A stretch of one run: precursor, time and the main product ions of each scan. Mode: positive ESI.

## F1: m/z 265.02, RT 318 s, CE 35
[85.02]=1 / [219.04]=3 / [224.04]=100 / [241.84]=22 / [244.17]=3 /
[247.19]=1 / [250.95]=2 / [252.83]=1 / [253.61]=2 / [257.15]=2 /
[262.46]=1

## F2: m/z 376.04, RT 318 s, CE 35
[307.96]=100 / [354.87]=2

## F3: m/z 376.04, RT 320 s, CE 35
[307.98]=100

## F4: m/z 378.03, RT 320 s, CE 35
[309.96]=100

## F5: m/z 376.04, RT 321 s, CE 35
[307.95]=100

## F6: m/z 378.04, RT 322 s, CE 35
[309.98]=100

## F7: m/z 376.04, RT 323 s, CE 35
[307.97]=100

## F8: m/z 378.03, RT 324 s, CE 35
[309.97]=100

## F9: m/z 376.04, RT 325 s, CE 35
[307.97]=100

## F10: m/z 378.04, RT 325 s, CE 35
[309.99]=100

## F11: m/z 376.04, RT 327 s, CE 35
[307.97]=100

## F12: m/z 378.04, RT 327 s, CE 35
[309.97]=100

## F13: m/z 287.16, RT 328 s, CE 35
[87.06]=2 / [120.89]=2 / [125.09]=3 / [185.18]=2 / [212.85]=100 /
[223.12]=1 / [224.97]=2 / [239.24]=1 / [243.14]=5 / [245.89]=2 /
[269.26]=4 / [272.03]=2

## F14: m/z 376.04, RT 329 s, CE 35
[307.95]=100

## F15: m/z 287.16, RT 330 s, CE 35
[125.24]=1 / [157.01]=3 / [163.06]=1 / [212.83]=100 / [213.97]=3 /
[218.84]=3 / [227.18]=3 / [243.11]=2 / [245.95]=6 / [269.33]=3

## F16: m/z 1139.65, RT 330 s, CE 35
[914.61]=1 / [1010.61]=4 / [1053.57]=3 / [1081.59]=100 / [1082.64]=2 /
[1111.59]=3 / [1121.60]=39

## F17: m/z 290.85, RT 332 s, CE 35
[123.00]=3 / [206.86]=100

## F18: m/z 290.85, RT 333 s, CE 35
[122.92]=3 / [206.94]=100

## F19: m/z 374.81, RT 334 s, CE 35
[206.87]=2 / [212.95]=2 / [290.77]=100 / [314.94]=7 / [356.95]=3

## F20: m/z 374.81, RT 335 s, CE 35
[206.92]=2 / [212.94]=1 / [290.74]=100 / [314.85]=5 / [356.97]=2

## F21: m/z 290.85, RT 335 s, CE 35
[123.00]=3 / [206.91]=100

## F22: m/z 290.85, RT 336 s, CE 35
[123.03]=3 / [206.84]=100

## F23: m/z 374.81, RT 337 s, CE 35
[206.98]=2 / [212.88]=1 / [254.95]=1 / [290.73]=100 / [314.92]=3

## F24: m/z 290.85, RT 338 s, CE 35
[123.02]=3 / [206.83]=100

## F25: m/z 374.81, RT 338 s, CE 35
[206.96]=2 / [212.96]=1 / [290.73]=100 / [314.91]=1

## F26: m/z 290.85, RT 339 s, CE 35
[122.92]=3 / [206.86]=100

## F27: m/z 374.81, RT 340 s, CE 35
[206.87]=2 / [290.73]=100 / [314.93]=1

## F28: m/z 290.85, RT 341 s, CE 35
[123.01]=3 / [206.83]=100

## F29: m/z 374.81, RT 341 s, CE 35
[206.89]=2 / [290.76]=100

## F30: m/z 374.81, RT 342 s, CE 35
[206.88]=2 / [290.74]=100

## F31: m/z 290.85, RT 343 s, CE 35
[123.00]=3 / [206.84]=100

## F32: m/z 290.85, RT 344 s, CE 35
[123.02]=3 / [206.93]=100

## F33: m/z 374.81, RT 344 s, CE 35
[206.92]=2 / [290.76]=100

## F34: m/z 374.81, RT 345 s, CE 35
[206.95]=2 / [290.76]=100

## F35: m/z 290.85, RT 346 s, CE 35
[122.94]=3 / [206.95]=100

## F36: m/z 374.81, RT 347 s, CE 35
[206.97]=2 / [290.74]=100

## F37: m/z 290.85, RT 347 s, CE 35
[122.99]=3 / [206.85]=100

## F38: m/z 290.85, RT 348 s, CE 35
[122.92]=3 / [206.86]=100

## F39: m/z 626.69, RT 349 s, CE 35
[290.69]=2 / [458.56]=18 / [542.43]=100 / [608.45]=3

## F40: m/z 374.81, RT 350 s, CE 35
[206.84]=2 / [290.78]=100

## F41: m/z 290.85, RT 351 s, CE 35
[122.99]=3 / [206.92]=100

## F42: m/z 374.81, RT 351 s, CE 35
[206.90]=1 / [290.75]=100

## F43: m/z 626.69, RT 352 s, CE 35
[290.81]=3 / [374.49]=2 / [382.25]=1 / [413.49]=1 / [414.36]=2 /
[458.64]=19 / [542.58]=100 / [608.30]=13 / [609.27]=2

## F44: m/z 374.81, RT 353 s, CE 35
[206.96]=2 / [290.83]=100

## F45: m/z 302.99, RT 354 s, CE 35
[122.98]=100 / [218.93]=1

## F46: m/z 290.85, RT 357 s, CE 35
[122.95]=3 / [200.18]=42 / [201.16]=2 / [206.89]=100 / [273.10]=2

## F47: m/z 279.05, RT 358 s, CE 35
[114.19]=1 / [129.92]=1 / [132.18]=3 / [149.96]=3 / [162.97]=2 /
[180.86]=3 / [186.90]=1 / [196.84]=2 / [204.87]=1 / [207.38]=1 /
[219.19]=1 / [232.94]=3 / [243.32]=6 / [251.03]=2 / [258.96]=2 /
[261.18]=100

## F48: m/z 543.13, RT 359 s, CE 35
[363.12]=81 / [377.19]=1 / [381.16]=100 / [453.41]=1 / [524.79]=2 /
[525.44]=1

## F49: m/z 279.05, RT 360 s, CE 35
[130.21]=3 / [132.33]=1 / [145.01]=1 / [146.99]=3 / [150.12]=3 /
[163.19]=2 / [177.28]=1 / [181.06]=2 / [183.29]=1 / [189.07]=1 /
[204.52]=3 / [219.12]=2 / [230.12]=1 / [233.03]=3 / [237.00]=1 /
[243.30]=11 / [246.53]=4 / [249.12]=1 / [251.11]=3 / [261.18]=100

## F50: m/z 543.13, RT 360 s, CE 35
[348.14]=1 / [349.20]=2 / [363.16]=93 / [381.16]=100 / [524.71]=2 /
[525.40]=1

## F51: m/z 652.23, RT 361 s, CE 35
[229.05]=2 / [253.07]=5 / [258.42]=2 / [259.02]=3 / [271.16]=8 /
[288.80]=37 / [306.28]=2 / [307.07]=6 / [310.07]=3 / [321.24]=2 /
[324.90]=100 / [338.76]=3 / [342.69]=4 / [412.23]=3 / [420.81]=2 /
[440.12]=2 / [449.28]=1 / [450.81]=4 / [456.05]=3 / [468.31]=3 /
[472.15]=10 / [486.79]=51 / [504.47]=3 / [505.10]=5 / [519.01]=5 /
[620.46]=2 / [625.37]=3 / [633.98]=11

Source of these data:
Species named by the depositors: Eucommia ulmoides
Instrument: LTQ-FT (Thermo Fisher Scientific)
Sample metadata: tissue: leaf; isolate: KDRI2022_SE33_EU0001; organism: Eucommia ulmoides
Project: Eucommia ulmoides leaf metabolite analysis
